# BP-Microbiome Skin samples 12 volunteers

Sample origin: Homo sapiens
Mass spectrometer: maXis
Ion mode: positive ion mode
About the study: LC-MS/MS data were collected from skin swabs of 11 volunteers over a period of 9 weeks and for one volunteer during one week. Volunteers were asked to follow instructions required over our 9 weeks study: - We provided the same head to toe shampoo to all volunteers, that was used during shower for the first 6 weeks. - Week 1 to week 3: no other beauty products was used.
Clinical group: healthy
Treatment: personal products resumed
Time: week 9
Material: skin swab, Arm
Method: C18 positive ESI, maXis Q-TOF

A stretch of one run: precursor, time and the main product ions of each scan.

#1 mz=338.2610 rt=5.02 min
#Product m/z	Int.
101.0561	0.58
122.9126	0.22
149.1296	0.60
151.1929	0.48
164.0994	0.52
194.1065	0.67
205.0896	0.14
211.9356	0.68
229.1766	0.61
230.9405	0.52
238.1158	0.43
241.8359	1.00
276.0981	0.60
279.0092	0.31
293.2113	0.34
309.1731	0.64
318.1755	0.52
319.2047	0.90
319.3041	0.45
322.2021	0.42
336.2068	0.41

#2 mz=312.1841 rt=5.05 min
#Product m/z	Int.
133.0923	0.27
139.1101	0.12
175.1322	0.18
178.9224	0.32
181.1615	0.66
183.1350	0.50
183.1726	0.40
187.1001	0.34
191.1131	0.38
191.1818	0.17
204.1796	0.45
209.1087	1.00
211.1694	0.40
211.7649	0.13
237.1566	0.08
258.1880	0.36
259.3200	0.70
260.9519	0.05
275.1996	0.79
276.2137	0.36
279.1984	0.08
291.1521	0.45
294.2198	0.11
295.1616	0.56
295.2231	0.48
303.1694	0.70

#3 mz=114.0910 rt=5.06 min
#Product m/z	Int.
102.0759	0.02
114.0913	1.00

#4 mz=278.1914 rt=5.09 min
#Product m/z	Int.
81.0636	0.05
94.0439	0.05
141.0702	0.50
163.1053	0.37
191.0885	0.35
195.1133	0.37
204.0974	0.32
233.1239	0.43
234.1229	0.38
241.1626	0.36
255.9221	0.40
263.1823	0.24
278.1931	1.00

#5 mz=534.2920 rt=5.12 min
#Product m/z	Int.
117.0922	0.55
127.0754	0.54
133.0833	0.40
184.0673	0.45
227.1292	0.46
252.1582	0.37
264.1284	0.43
267.1967	0.43
273.1107	0.56
290.1664	0.39
294.2032	0.49
324.8271	0.37
339.1224	0.49
343.0287	0.38
348.0988	0.38
349.2198	0.51
359.2203	0.36
381.2773	0.44
413.1690	0.48
423.2958	0.48
430.8754	0.41
471.3046	0.42
474.0750	0.59
505.2729	0.36
509.1546	0.43
512.1554	0.38
532.3066	0.60
534.2928	1.00

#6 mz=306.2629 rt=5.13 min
#Product m/z	Int.
80.0768	0.09
137.1361	0.40
145.1212	0.82
173.1309	0.50
175.0246	0.15
177.0105	0.43
189.1178	0.31
217.2063	0.43
220.0663	0.22
244.8565	0.31
247.3107	0.44
249.1963	0.30
253.2261	0.50
259.1140	0.44
264.1055	0.44
286.2749	0.35
289.0126	0.21
289.1444	0.27
289.2322	0.43
304.2815	1.00

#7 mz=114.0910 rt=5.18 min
#Product m/z	Int.
100.0356	0.20
114.0927	1.00

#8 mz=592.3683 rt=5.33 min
#Product m/z	Int.
95.0840	0.47
125.0931	0.48
129.9327	0.51
143.1033	0.57
151.1074	0.41
153.0957	1.00
155.0970	0.42
165.0967	0.39
199.1436	0.41
268.2601	0.37
304.1674	0.41
309.1523	0.37
309.1873	0.41
327.1850	0.41
348.9557	0.55
369.2165	0.77
379.2108	0.44
387.2429	0.38
388.2450	0.42
438.1889	0.43
476.2889	0.37
498.9782	0.41
506.2336	0.37
522.3181	0.49
530.9951	0.44
533.1824	0.44
539.3234	0.68
589.2874	0.39

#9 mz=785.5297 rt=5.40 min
#Product m/z	Int.
217.0803	0.08
268.2631	0.20
269.2687	0.20
291.2372	0.06
321.1364	0.06
333.1595	0.05
335.2855	0.05
336.3383	0.06
371.2618	0.09
371.3263	0.23
371.4046	0.06
372.3332	0.05
385.0749	0.05
393.2994	0.09
426.6722	0.07
434.2487	0.06
436.2602	0.07
437.0744	0.06
437.1921	1.00
437.2883	0.09
438.1935	0.53
439.2039	0.08
440.2053	0.11
494.2249	0.08
565.2877	0.06
667.3733	0.06
766.5426	0.06
783.4067	0.06

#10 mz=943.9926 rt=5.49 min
#Product m/z	Int.
157.0940	0.37
175.0667	0.22
211.1668	0.40
225.1173	0.24
266.2259	0.32
296.1602	0.26
304.8613	0.26
343.1169	0.22
378.9091	0.26
383.2282	0.30
406.8372	0.40
409.2023	0.27
414.0381	0.27
425.3349	0.22
461.3196	0.22
468.2453	0.23
503.1168	0.28
592.2061	0.23
622.1974	0.23
630.3112	0.24
633.3093	0.23
634.3903	0.27
678.1396	0.25
701.1771	0.26
725.3915	0.23
827.4742	0.24
853.3433	0.24
943.9967	1.00

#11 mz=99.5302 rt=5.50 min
#Product m/z	Int.
86.9980	0.40
88.0252	1.00
97.0236	0.49

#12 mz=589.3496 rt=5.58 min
#Product m/z	Int.
120.9576	0.20
136.9173	0.11
138.9673	0.11
154.9337	0.11
159.0936	0.10
190.9474	0.25
190.9624	0.18
207.1303	0.11
208.9626	0.11
227.1243	0.14
259.1474	0.10
285.1929	0.19
287.1939	0.10
289.1454	1.00
290.1514	0.16
291.1378	0.11
306.1740	0.13
307.1389	0.10
311.2567	0.10
343.1389	0.11
344.2150	0.11
359.1422	0.17
415.2279	0.10
439.0841	0.10
457.1021	0.16
469.0412	0.10
487.3548	0.13
557.3471	0.10

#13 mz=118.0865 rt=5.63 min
#Product m/z	Int.
117.7146	0.11
118.0863	1.00
118.3128	0.11
118.3301	0.04

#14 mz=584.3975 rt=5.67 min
#Product m/z	Int.
97.0989	0.31
209.1350	0.29
235.1864	0.28
236.1721	0.33
239.1694	0.29
245.1179	0.23
252.8878	0.22
253.1945	0.20
255.1626	0.29
257.1544	0.28
268.1332	0.28
268.1560	0.24
278.8235	0.29
284.1858	1.00
285.2007	0.25
307.1877	0.25
320.9441	0.28
322.2417	0.36
351.2322	0.30
367.9991	0.23
369.2166	0.28
409.1338	0.35
481.0907	0.24
497.3810	0.29
524.3238	0.20
548.3681	0.29
549.3694	0.25
582.3538	0.21

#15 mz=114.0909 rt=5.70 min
#Product m/z	Int.
114.0909	1.00
114.1615	0.16

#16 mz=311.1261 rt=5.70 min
#Product m/z	Int.
117.0491	0.37
125.0976	0.36
127.1090	0.12
142.9397	0.45
151.1099	0.20
155.1169	0.40
157.0840	0.35
176.9815	0.21
179.0689	0.28
195.1412	0.21
215.0554	0.21
216.0916	0.39
247.8394	0.26
249.3094	0.17
250.7427	0.11
265.1793	0.38
282.2865	0.45
288.1448	0.45
291.1763	0.20
291.2271	0.32
293.2049	0.35
294.3088	0.09
295.1347	0.20
304.1259	0.26
307.1634	0.49
308.7751	0.16
309.2189	0.31
311.1226	1.00

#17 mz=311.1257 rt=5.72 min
#Product m/z	Int.
119.0838	0.66
119.0990	0.28
123.0735	0.70
125.0397	0.71
133.0969	0.60
142.9321	0.50
177.0871	0.19
189.1259	0.66
193.1191	0.35
203.0308	0.78
245.9058	0.16
263.0855	0.49
268.2828	1.00
269.0257	0.62
292.0994	0.52
294.2097	0.62
295.2232	0.83
309.1837	0.35
311.1251	0.59

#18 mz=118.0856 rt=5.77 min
#Product m/z	Int.
90.2939	0.01
118.0863	1.00

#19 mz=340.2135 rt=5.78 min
#Product m/z	Int.
107.0704	0.63
109.1104	0.85
135.0189	0.81
163.0734	0.64
196.1338	0.64
200.9516	0.65
215.0642	0.56
217.0863	0.65
218.8619	0.44
227.2189	0.71
231.2157	0.81
234.9944	0.69
240.2353	1.00
251.0702	0.96
275.1281	0.49
279.1855	0.56
295.2781	0.56
305.2154	0.76
306.2826	0.51
307.1947	0.50
321.2184	0.71
321.2541	0.77
322.3239	0.60
323.2024	0.63
324.2791	0.62
327.1779	0.68
327.7535	0.64
338.1090	0.54

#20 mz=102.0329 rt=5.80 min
#Product m/z	Int.
79.0183	0.42
88.0214	1.00
88.0469	0.12

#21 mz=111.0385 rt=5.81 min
#Product m/z	Int.
79.0148	0.20
86.9999	0.35
96.0051	0.64
109.0398	1.00

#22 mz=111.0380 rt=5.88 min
#Product m/z	Int.
87.0072	0.91
88.0216	0.88
96.0082	0.40
97.0283	0.81
99.0108	1.00
100.0156	0.74

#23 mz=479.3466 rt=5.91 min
#Product m/z	Int.
93.0748	0.08
97.1047	0.08
109.0999	0.09
156.0293	0.10
158.0796	0.09
203.2065	0.11
236.2820	0.10
241.0976	0.07
249.1459	0.08
277.2124	0.08
278.2162	0.09
291.1895	0.08
294.0835	0.07
296.2933	1.00
297.2955	0.28
297.9415	0.08
298.2989	0.16
359.1256	0.07
379.1797	0.09
387.1488	0.07
417.9096	0.07
428.8923	0.08
429.0981	0.09
438.1096	0.11
443.2048	0.11
448.7168	0.08
477.3311	0.12
479.3509	0.58

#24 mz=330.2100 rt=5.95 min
#Product m/z	Int.
91.0492	0.31
103.0665	0.32
105.0314	0.35
135.1205	0.42
149.0608	1.00
153.9012	0.12
154.8199	0.33
163.0749	0.25
169.1944	0.56
170.1982	0.32
174.9930	0.29
201.2391	0.28
209.0373	0.35
231.2272	0.35
232.2369	0.33
233.7648	0.06
234.1906	0.09
236.7805	0.16
248.2495	0.25
249.2622	0.34
253.2137	0.20
259.2114	0.22
279.2319	0.34
295.1788	0.19
297.1633	0.36
313.1933	0.32
314.1828	0.21
328.3187	0.10

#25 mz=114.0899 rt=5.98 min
#Product m/z	Int.
103.6626	0.26
114.0917	1.00

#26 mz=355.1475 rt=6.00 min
#Product m/z	Int.
142.9354	0.36
147.0996	0.15
149.0566	0.23
172.9377	0.22
190.9481	0.29
235.1281	0.32
239.0829	0.29
255.1654	0.32
255.2226	0.23
294.6767	0.26
301.2616	0.38
313.1987	0.33
329.1977	0.26
331.1917	0.27
336.3087	0.31
337.1367	0.35
337.2353	0.10
339.2278	0.41
340.2794	0.15
353.2721	0.21
355.1525	1.00

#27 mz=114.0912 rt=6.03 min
#Product m/z	Int.
103.5230	0.37
104.9518	0.26
114.0894	1.00

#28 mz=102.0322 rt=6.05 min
#Product m/z	Int.
79.0171	0.37
83.1058	0.29
88.0220	1.00
97.0282	0.73

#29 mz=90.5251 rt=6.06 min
#Product m/z	Int.
87.7784	0.75
87.9181	0.25
88.0244	0.46
88.0990	0.67
88.5231	1.00

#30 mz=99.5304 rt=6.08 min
#Product m/z	Int.
88.0208	1.00
90.0258	0.52
91.0321	0.39
97.0323	0.28

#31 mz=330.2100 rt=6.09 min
#Product m/z	Int.
99.0815	0.28
114.0872	0.32
117.0685	0.24
149.0571	1.00
153.0884	0.26
159.0158	0.33
166.0918	0.34
169.1922	0.35
185.0231	0.15
188.0613	0.30
193.1579	0.27
225.0128	0.37
231.2308	0.39
233.0602	0.20
239.1233	0.31
248.2714	0.31
270.2532	0.12
281.9424	0.21
289.1478	0.26
291.1151	0.28
295.1824	0.23
297.2935	0.36
309.0406	0.25
311.2742	0.23
313.1880	0.32
314.1956	0.27
315.1441	0.25

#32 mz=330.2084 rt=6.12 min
#Product m/z	Int.
149.0584	1.00
155.1392	0.37
157.0840	0.34
173.0499	0.14
189.0659	0.32
239.1694	0.32
279.2154	0.25
295.0834	0.42
311.2076	0.34
312.1798	0.52
313.1957	0.18
313.2907	0.20
315.1266	0.46
328.2540	0.37
330.2126	0.09

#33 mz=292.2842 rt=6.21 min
#Product m/z	Int.
108.0704	1.00
156.0766	0.64
175.1456	0.61
235.0432	0.59
255.2294	0.64
265.1436	0.66
272.2406	0.52
275.2586	0.73
275.9828	0.71

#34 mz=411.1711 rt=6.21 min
#Product m/z	Int.
107.0828	0.45
147.0782	0.40
155.0674	0.41
159.0685	0.39
165.0917	0.43
181.1525	0.34
184.9881	0.49
205.0870	0.34
207.0331	0.42
214.2254	0.37
217.1273	0.50
223.2064	0.51
225.1530	0.34
227.1949	0.39
241.1442	0.37
246.1648	0.34
259.1588	0.32
261.1732	0.70
287.1873	0.36
330.2740	0.34
331.2186	0.33
342.2263	0.35
349.2159	0.42
357.6845	0.38
371.1635	0.34
375.2534	0.38
393.1620	0.48
411.1707	1.00

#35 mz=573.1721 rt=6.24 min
#Product m/z	Int.
89.0570	0.63
109.1040	0.50
117.0511	0.50
119.0490	0.56
124.0768	0.44
140.0661	0.53
165.1235	0.53
175.1112	0.44
195.0965	0.42
199.1238	0.66
211.1752	0.51
213.1470	0.48
223.1022	0.65
249.0674	0.50
266.1931	0.51
302.9341	0.46
313.2130	0.42
323.0734	0.49
337.1005	0.62
342.0936	0.45
385.1916	0.48
407.2578	0.60
494.1980	0.45
505.1666	0.51
511.1743	0.56
513.3834	0.51
566.9995	0.61
573.1701	1.00

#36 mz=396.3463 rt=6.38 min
#Product m/z	Int.
89.0589	0.59
97.0616	0.42
110.0550	0.44
117.0683	0.51
145.0575	0.47
150.1314	0.44
182.1597	0.58
187.1082	0.43
193.1549	0.57
220.0308	0.61
231.1308	0.60
296.2819	0.57
296.2875	0.53
299.1602	0.44
301.1997	0.49
302.2183	0.50
307.2659	0.35
308.2824	1.00
309.2710	0.84
309.9776	0.39
319.2828	0.74
326.3977	0.38
338.0684	0.45
377.2078	0.89
377.3276	0.34
381.1486	0.58
381.3853	0.45
387.3482	0.50

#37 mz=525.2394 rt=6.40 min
#Product m/z	Int.
89.0627	0.26
97.0695	0.21
102.0700	0.23
115.1087	0.24
147.1192	0.26
161.1286	0.19
164.0894	0.19
165.1249	0.19
195.0495	0.20
207.0531	0.21
243.1592	0.21
251.0796	0.20
260.1661	0.23
279.1789	0.21
287.1873	0.20
295.3055	0.22
331.2160	0.20
357.2222	0.24
374.1606	0.19
401.2990	0.18
429.2952	0.23
445.2909	0.46
446.3015	0.19
473.3522	0.18
522.3502	0.19
522.4001	0.27
522.8682	0.26
525.2391	1.00

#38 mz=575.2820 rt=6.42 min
#Product m/z	Int.
130.0823	0.04
144.0728	0.05
152.0325	0.05
207.1703	0.04
221.0701	0.04
227.1289	0.03
229.1406	0.04
234.1631	0.04
239.1232	0.04
245.1302	0.04
257.1988	0.04
283.1085	0.04
324.2573	0.05
351.3363	0.06
365.1215	0.04
371.1440	0.04
451.2883	0.04
455.3331	0.12
456.3329	0.05
493.3059	0.03
495.3199	0.06
495.3858	0.09
496.3229	0.06
496.4216	0.04
498.7472	0.04
543.4908	0.05
573.3822	0.04
575.2811	1.00

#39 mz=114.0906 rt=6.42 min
#Product m/z	Int.
95.0878	0.40
114.0916	1.00

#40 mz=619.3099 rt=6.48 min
#Product m/z	Int.
87.0406	0.02
102.0659	0.02
172.9870	0.02
195.0560	0.03
221.0790	0.02
239.0894	0.04
262.0420	0.02
265.0953	0.04
293.2065	0.02
311.1900	0.02
319.1942	0.02
319.2245	0.02
337.1006	0.02
354.7055	0.02
374.9992	0.02
408.8081	0.02
433.1889	0.02
499.3620	0.12
499.4196	0.02
500.3597	0.06
501.3591	0.02
539.3666	0.03
540.3414	0.02
540.3998	0.03
540.4196	0.02
550.7121	0.02
583.0115	0.02
619.3102	1.00

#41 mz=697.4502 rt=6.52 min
#Product m/z	Int.
84.0456	0.09
89.0567	0.14
105.0640	0.08
133.0865	0.12
133.1084	0.09
149.1345	0.08
169.1981	0.08
173.1387	0.09
175.0944	0.13
177.1220	0.07
213.2191	0.10
221.1503	0.09
245.1364	0.09
245.1645	0.07
283.2021	0.08
305.1388	0.08
327.2245	0.07
354.1627	0.08
415.1346	0.07
415.2587	0.09
416.2695	0.08
575.8479	0.07
600.4688	1.00
601.4704	0.39
605.4396	0.12
614.4785	0.08
631.4791	0.08
641.3484	0.08

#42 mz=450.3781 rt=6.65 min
#Product m/z	Int.
95.0840	0.26
145.1199	0.54
146.1270	0.30
217.1824	0.27
233.1726	0.28
258.2011	0.32
258.9971	0.26
276.1876	0.28
289.2392	0.32
320.2181	0.31
324.3290	0.27
334.3400	0.31
334.8708	0.32
340.1994	0.30
346.2392	0.28
346.3185	0.27
355.2874	1.00
356.2791	0.27
361.2916	0.29
390.2708	0.26
391.2553	0.30
391.3672	0.79
400.2998	0.33
433.2008	0.29
435.2469	0.46
435.3433	0.27
442.3059	0.26
450.3730	0.36

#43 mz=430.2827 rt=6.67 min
#Product m/z	Int.
89.0582	0.07
90.0598	0.04
95.0801	0.04
96.0888	0.04
97.1048	0.04
124.9909	0.04
133.0813	0.08
134.0873	0.05
137.9591	0.04
151.0968	0.28
210.1049	0.04
228.9541	0.04
277.2026	0.06
309.2780	0.10
311.2847	0.04
319.2262	0.04
324.3260	0.20
325.3315	0.23
326.3291	0.07
327.3397	0.06
333.2988	1.00
334.3017	0.19
335.3017	0.07
336.3092	0.04
350.3221	0.14
351.3258	0.04
393.2552	0.04
428.3826	0.08

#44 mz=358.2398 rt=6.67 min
#Product m/z	Int.
91.0568	0.78
105.0321	0.68
145.1055	0.21
163.0728	1.00
185.0204	0.82
193.1717	0.45
216.0974	0.29
221.1913	0.30
255.2293	0.20
259.0930	0.30
259.2530	0.31
259.2754	0.27
276.2932	0.32
281.2486	0.36
288.9349	0.21
288.9619	0.24
293.7369	0.44
296.9166	0.19
305.2709	0.27
317.1837	0.42
319.8730	0.28
331.2247	0.36
341.2115	0.52
341.3589	0.28
342.2042	0.35
342.9106	0.35
349.1972	0.46
356.3868	0.46

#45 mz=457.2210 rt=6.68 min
#Product m/z	Int.
99.1132	0.18
118.0837	0.18
134.0988	0.19
137.0918	0.18
141.1127	0.20
143.1081	0.22
153.0466	0.23
160.9469	0.20
177.1137	0.21
178.1125	0.19
188.1322	0.23
195.0578	0.21
195.1272	0.18
275.0687	0.21
319.7343	0.17
357.2747	0.17
377.3279	0.36
378.3326	0.17
378.3597	0.20
379.1721	0.24
397.1773	0.21
415.2036	0.19
433.1933	0.38
434.1991	0.16
435.1855	0.17
441.3090	0.31
442.3183	0.18
457.2216	1.00

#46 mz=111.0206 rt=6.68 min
#Product m/z	Int.
81.5189	0.56
87.2968	0.12
97.5244	0.68
99.5312	1.00
108.5172	0.44

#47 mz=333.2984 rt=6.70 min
#Product m/z	Int.
91.0548	0.53
109.0978	0.38
127.0999	0.41
131.0818	0.29
133.0879	0.68
149.0599	0.81
150.0646	0.70
151.0610	0.74
151.0983	0.50
152.0374	0.13
162.1192	0.35
183.2185	0.39
200.1519	0.64
205.1919	0.33
211.1406	0.49
223.2019	0.49
225.2215	0.28
245.0649	0.35
250.0756	0.37
274.0606	0.44
293.1604	0.46
314.3012	0.46
315.2358	0.40
319.2971	0.34
333.3006	1.00

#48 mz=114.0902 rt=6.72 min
#Product m/z	Int.
94.0438	0.18
114.0895	1.00

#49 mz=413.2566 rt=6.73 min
#Product m/z	Int.
121.0660	0.28
137.1359	0.34
151.0706	0.48
151.0972	0.45
153.0242	0.33
188.1292	0.40
193.1880	0.39
209.1922	0.43
225.0602	0.46
227.1946	0.40
253.9919	0.63
269.1722	0.34
273.0148	0.33
277.0004	0.40
277.0236	0.31
283.2646	1.00
297.2828	0.34
301.2720	0.39
315.2207	0.44
315.2920	0.41
322.2305	0.30
333.2353	0.35
333.2937	0.44
334.2942	0.43
353.1754	0.29
395.1768	0.59
397.1790	0.31
398.4042	0.41

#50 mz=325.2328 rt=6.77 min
#Product m/z	Int.
93.0671	0.66
116.0532	0.72
125.0531	0.79
140.1108	0.60
149.1320	0.57
155.1416	0.63
172.1148	0.68
175.1402	0.60
217.0275	0.68
231.0493	0.56
249.1365	0.46
253.2481	1.00
265.3215	0.43
267.7036	0.49
285.1592	0.57
289.2558	0.63
292.1809	0.35
301.1688	0.91
302.1217	0.29
305.2048	0.66
305.2499	0.82
307.2259	0.94
323.2629	0.53

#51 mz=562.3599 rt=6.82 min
#Product m/z	Int.
89.0611	0.17
133.0827	0.28
159.1134	0.13
166.0814	0.15
177.1148	0.32
201.1119	0.14
221.1379	0.14
227.1225	0.13
229.2126	0.15
241.8852	0.13
245.1452	0.14
255.2163	0.13
267.0922	0.16
283.1716	0.23
283.2607	0.14
301.2031	0.16
376.2200	0.14
403.8867	0.15
415.2517	0.13
424.3303	0.14
449.0029	0.15
465.3789	0.32
466.3799	0.45
466.4481	0.15
482.4022	1.00
482.5344	0.19
483.3965	0.23
559.8271	0.15
